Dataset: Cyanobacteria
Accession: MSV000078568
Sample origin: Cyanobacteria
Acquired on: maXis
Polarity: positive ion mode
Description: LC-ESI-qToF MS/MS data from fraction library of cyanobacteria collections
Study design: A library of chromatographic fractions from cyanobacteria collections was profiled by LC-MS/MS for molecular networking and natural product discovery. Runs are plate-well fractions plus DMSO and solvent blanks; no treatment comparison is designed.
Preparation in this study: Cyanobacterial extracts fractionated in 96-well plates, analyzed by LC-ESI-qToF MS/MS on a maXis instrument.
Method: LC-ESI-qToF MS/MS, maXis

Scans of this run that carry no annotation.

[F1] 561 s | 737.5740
strong (>30%): 737.5659
medium (5-30%): 735.4830 226.9487 353.2982 457.3231 271.2233 569.3577 469.3715 243.0910 380.3236 380.3854 409.3358 631.4232 116.8850 247.7610 604.9347 734.4308 357.2481 434.2616 733.5876 330.9047 350.2790

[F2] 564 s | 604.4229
strong (>30%): 604.4194
weak (<5%): 601.5024 238.1366 247.1797 249.1232 261.2049 318.0308 211.0125 585.3779 250.0632 307.1630 207.1510 267.1757 253.1757 196.0227 407.1401 602.1405 381.3018 535.4317 151.0739 250.0048 387.2836

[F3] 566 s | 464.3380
strong (>30%): 464.3351
medium (5-30%): 227.2001 171.1395 135.0078 305.1744 172.1380 130.9940 461.2169 401.2226 403.3140 301.8739 427.0113 226.9436 227.0786 369.1531 292.1889 336.8578 381.0154 423.3259 439.2616 109.0687 462.2817

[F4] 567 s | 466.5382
strong (>30%): 466.5359 464.3345
weak (<5%): 279.2306 447.4191 464.4113 425.3389 173.1393 378.4093 103.0583 246.8602 262.9247 203.0382 242.2779 248.2096 291.1895 251.2095 295.0769 171.1289 401.2502 243.2883 400.2436 406.9988

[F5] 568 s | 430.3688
strong (>30%): 226.9515 430.3647
medium (5-30%): 427.3426 427.3077 290.2221 321.1747 305.1564 230.1230 303.9132 185.1335 409.3462 327.2912 409.2939 210.1080 391.2793 393.4027 394.0198 189.1734 229.2212 305.0834 415.3388 214.0463

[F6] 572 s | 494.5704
strong (>30%): 494.5638
medium (5-30%): 492.5503 220.1476 460.2503 288.9249 242.2973 270.3096 390.2562 371.6914
weak (<5%): 415.1276 242.2323 358.0345 492.4639 429.3283 303.2611 491.3630 160.0045 426.8045 359.0896 492.3958 358.9689 376.2632

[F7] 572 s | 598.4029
strong (>30%): 598.3939
medium (5-30%): 464.3698 242.2109 596.4110 595.4219 465.3733 226.9554 446.8249 187.0444 244.9842 117.0916 147.1393 463.9806 270.2456 277.1828 493.2989 149.0889 327.2261 379.9120 426.1552 475.3745 189.1267

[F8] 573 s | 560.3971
strong (>30%): 560.3918
weak (<5%): 464.3710 241.1269 288.9226 387.2485 310.1964 343.2050 255.1447 285.1556 266.1802 465.3961 135.0763 245.2302 299.2717 158.9565 194.0793 270.2638 524.3624 360.9435 424.4889 277.0980 303.1259

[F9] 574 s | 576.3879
strong (>30%): 576.3845
medium (5-30%): 573.4489 574.4484 573.9072 374.8783 226.9668 483.2552 533.5659 507.3459 439.2558 565.8961 254.1506 483.2859 553.0230 573.5242 242.2110 551.3817 282.2694
weak (<5%): 355.6772 574.3404 398.3007 461.2623

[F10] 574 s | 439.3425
strong (>30%): 298.2726 242.2107 214.1785 270.2418
medium (5-30%): 288.2528 232.1931 255.2287 260.2258 171.1396 424.3836 316.2820 437.4002 243.2142 199.1644 254.2571 400.3566 287.1053 120.8770 228.7481 406.2231 270.0379 374.3391

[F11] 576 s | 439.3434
strong (>30%): 214.1807 242.2088 270.2425 298.2741
medium (5-30%): 198.1814 232.1871 260.2232 326.3044 368.3189 437.3918 399.2532 400.2549 257.2276 288.2559 115.0761 436.2289 173.1335 437.1937 215.1832 437.7764 332.1398 357.1385

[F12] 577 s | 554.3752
strong (>30%): 554.3702
medium (5-30%): 269.1261 552.3442 551.3870 476.2375 275.2424 303.8153 210.1161 331.2190 510.8882 543.8745 200.9502 243.1619 254.1472 262.9301 552.8635 364.3193 233.0812 301.7274 350.9005 529.3815 133.0880

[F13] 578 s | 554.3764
strong (>30%): 554.3693
medium (5-30%): 169.1888 254.1499 402.2969 185.1380 393.1415 238.7750 452.3633 221.1400 520.3582 280.8977 518.8331 164.0694 430.9280 543.8757 552.2531 552.3834 131.0706 184.1996 313.2625 335.2942 551.8801

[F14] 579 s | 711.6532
strong (>30%): 367.3175
medium (5-30%): 368.3217 369.3151 709.3915 371.1593 708.4636 708.4188 642.3181 226.9470 632.2260 681.3755 646.3187 367.3902 367.4360 443.8710 173.1304 325.1906 680.1501 123.0457 221.1340 249.8285 395.2118

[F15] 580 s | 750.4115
strong (>30%): 709.3777 711.3759 710.3820
medium (5-30%): 712.3791 747.4926 696.3471 693.3546 448.1456 747.4189 553.3076 233.0931 706.3105 569.3514 606.4071 349.1616 407.3062 226.9465 122.0964 219.1266 546.7272 583.1375 713.3820

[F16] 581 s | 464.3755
strong (>30%): 464.3712
medium (5-30%): 214.1790 242.2117 270.2409 367.3118 298.2722 329.2465 186.1467 299.2668
weak (<5%): 326.3001 198.1845 462.3634 423.3225 215.1851 236.9254 271.2460 242.2822 400.2418 297.6732 361.2122 442.2017 205.0904

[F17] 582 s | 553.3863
strong (>30%): 553.3791
medium (5-30%): 168.0577 143.0954 155.1089 422.7403 531.6653 551.4491 303.1400 551.4091 551.8786 185.1307 259.1721 446.7116 550.4454 211.0609 455.3753 551.3309 429.1884 339.1877 490.3687 513.2670 253.0862

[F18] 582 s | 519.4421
strong (>30%): 519.4374 516.3633
medium (5-30%): 517.3785 517.5513 444.2755 517.4683 237.7347 374.6824 422.2781 210.0733 317.2034 270.3098 190.9291 386.8555 225.0704 237.1307 383.1812 439.2523 459.3374 477.2944 374.2164 377.2174

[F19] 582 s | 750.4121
strong (>30%): 709.3798 711.3781 710.3851
medium (5-30%): 712.3785 748.4957 226.9551 694.3334 747.4973 157.0805 693.3464 487.1747 220.9368 240.1309 242.1674 489.3117 729.4197 343.1647 710.2635
weak (<5%): 656.3519 373.2334 713.3815 747.4356

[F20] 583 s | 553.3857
strong (>30%): 553.3829
medium (5-30%): 551.3387 214.1541 185.1256 169.1250 511.3305 550.6266 278.7206 494.5864 504.8980 295.2476 437.1904 329.2428 551.6257 115.0720 365.3276 384.3275 386.3705 485.3013 523.3337 551.0438 551.8293

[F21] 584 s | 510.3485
strong (>30%): 510.3440 508.5810
medium (5-30%): 508.3517 471.2275 508.6521 507.8598 442.8637 226.9552 336.7879 508.2617 90.9894 507.3703 491.3875 309.9025 312.3244 373.2094 439.3434 469.3589 367.3424 453.7888 413.2529 241.2178

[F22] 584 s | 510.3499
strong (>30%): 510.3462 508.5781
medium (5-30%): 221.1441 214.1541 490.4221 469.8205 398.2500 451.3420 158.9668 499.8625 64.9438 271.3252 481.9930 465.2552 295.2237 326.3021 273.2100 153.0883 321.2177 430.3810 442.8719 184.1115

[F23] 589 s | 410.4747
strong (>30%): 410.4748
medium (5-30%): 243.2900 293.9021 197.1272 275.9040 231.8168 364.8829 353.2242 231.0841 298.3091 394.2888 394.4113 155.1785 186.1504 367.3256 367.3007 186.2210 379.3737 301.1341 350.9576 289.0201 408.2482

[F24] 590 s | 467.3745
strong (>30%): 467.3707
medium (5-30%): 464.3697 465.3760
weak (<5%): 270.2491 214.1779 271.2364 179.1419 329.8087 431.3714 242.2134 339.7302 215.1901 423.3173 132.9850 243.2959 271.1872 436.3500 214.2558 276.1879 335.1790 379.2220 433.8843

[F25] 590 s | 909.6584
strong (>30%): 909.6545 226.9506
medium (5-30%): 522.5946 413.2676 464.3794 498.8866 338.1255 866.5211 304.0553 754.1439 895.5753 759.4485 824.0865 336.9300 367.3116 329.2488 369.1560 523.6098 229.2512 454.7851 466.2209 787.5125

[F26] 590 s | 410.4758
strong (>30%): 410.4725 408.3302
medium (5-30%): 195.1370 301.2960 279.2322 133.0997 338.1804 328.1232 408.2395 229.0494 370.3078 371.1618 373.1815 408.3763 301.1440 311.2278

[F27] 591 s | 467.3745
strong (>30%): 464.3697 465.3705 367.3259
medium (5-30%): 198.0522 437.7383 434.6877 293.1610 226.1517 271.0555 298.2731 329.2479 162.1357 274.9517 243.2166 161.0580 465.7600 230.0498 240.2657 270.2392 379.8490 279.2148 391.3016

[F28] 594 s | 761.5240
strong (>30%): 761.5168
medium (5-30%): 413.2620 285.1418 561.3325 197.0751 226.9508 329.1573 547.3247 744.5335 213.0739 315.1920 228.1492 185.0730 744.5026 318.1737 281.1714
weak (<5%): 301.1303 431.2736 343.1704 367.3155 575.3517 608.2156

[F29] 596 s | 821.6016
strong (>30%): 821.5903
medium (5-30%): 818.6180 385.1875 689.3919 139.0787 148.0717 432.3122 819.6375 226.9464 291.1770 323.1513 285.1507 389.2600 405.1110 817.1213 134.9998 381.2997 462.3805 480.7190 671.6694 683.1207 690.4216

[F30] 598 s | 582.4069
strong (>30%): 582.3990
medium (5-30%): 353.2665 438.3506 424.3375 425.3577 364.2736 442.8636 226.0740 395.3509 414.2676 306.9135 384.3145 574.1384 271.2488 277.1803 158.9662 270.2076 553.3827 226.9496 278.9024 446.8954 567.5155
